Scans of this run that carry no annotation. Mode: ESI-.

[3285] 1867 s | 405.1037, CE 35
387.1867, 100; 359.2240, 49; 345.2585, 14; 340.8484, 8; 321.2184, 25; 320.1294, 19; 275.8927, 11; 243.1632, 12; 225.1875, 34; 181.1819, 19; 180.0585, 9; 169.0985, 9; 168.0769, 23; 167.0405, 24

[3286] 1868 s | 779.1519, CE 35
765.0368, 52; 761.0876, 29; 760.3780, 33; 751.1547, 98; 749.5336, 74; 735.3752, 24; 734.4770, 68; 703.8253, 100; 689.1274, 53; 673.5536, 38; 662.5801, 64; 652.2497, 49; 425.3876, 35; 389.1830, 49

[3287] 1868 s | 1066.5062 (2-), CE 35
1049.7181, 17; 1048.8298, 100; 1042.6632, 14; 1040.6166, 8; 1039.8416, 6; 1033.5538, 6; 1009.4937, 6; 924.4600, 27; 923.8591, 10; 915.5880, 21; 914.9333, 12; 909.4967, 6; 906.4053, 9; 900.2286, 8

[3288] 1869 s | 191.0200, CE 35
173.0400, 73; 162.8383, 2; 157.0763, 4; 146.9131, 100; 145.0094, 1; 128.9294, 55; 120.1044, 2; 114.9683, 6; 112.8813, 1; 110.9928, 61; 103.0016, 3; 101.1043, 1; 74.9393, 2; 56.9030, 8

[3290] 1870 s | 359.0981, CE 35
196.9844, 100; 191.0207, 2; 182.0791, 4

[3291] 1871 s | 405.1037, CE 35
387.4289, 47; 361.0426, 39; 359.0594, 59; 345.1158, 23; 337.3201, 17; 321.2005, 27; 320.0764, 85; 243.1458, 15; 225.1453, 39; 181.1300, 24; 179.1391, 38; 168.0245, 39; 167.0133, 100; 149.0146, 19

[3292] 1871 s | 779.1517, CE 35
769.9726, 25; 760.8636, 100; 748.4655, 36; 744.8232, 29; 735.2323, 47; 734.3250, 56; 733.0524, 17; 705.3646, 19; 694.8319, 90; 647.2542, 23; 634.1275, 26; 580.9805, 39; 471.5233, 25; 296.3506, 63

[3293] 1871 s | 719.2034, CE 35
702.4825, 19; 700.4534, 27; 697.6043, 9; 696.7248, 29; 695.6168, 58; 682.9894, 11; 641.1237, 14; 619.0045, 10; 527.4166, 33; 501.4006, 11; 441.4679, 10; 389.3593, 10; 375.3139, 14; 359.1979, 100

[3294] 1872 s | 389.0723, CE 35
373.0464, 100; 356.1955, 13; 354.9751, 48; 354.0600, 14; 346.8511, 14; 345.0317, 24; 311.1231, 19; 294.8156, 11; 290.9577, 11; 193.0753, 97; 192.0538, 64; 190.9930, 94; 173.0301, 19; 147.0330, 17

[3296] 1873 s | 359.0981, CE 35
197.0089, 100; 191.0002, 4; 181.9729, 4

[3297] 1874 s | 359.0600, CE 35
341.1861, 2; 197.0210, 100; 191.0618, 4; 181.9925, 4

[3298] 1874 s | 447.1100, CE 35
429.4529, 17; 404.4064, 18; 403.3279, 11; 401.2393, 100; 359.2867, 4; 315.1790, 27; 270.9906, 11; 206.9665, 6; 178.9183, 9; 177.0091, 7; 162.7958, 15; 160.8732, 7; 152.0453, 9; 151.1432, 5

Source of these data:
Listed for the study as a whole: food metagenome, blank sample
Acquired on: LTQ-FT (Thermo Fisher Scientific)
Sample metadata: food: Tofu; organism: food metagenome
Project: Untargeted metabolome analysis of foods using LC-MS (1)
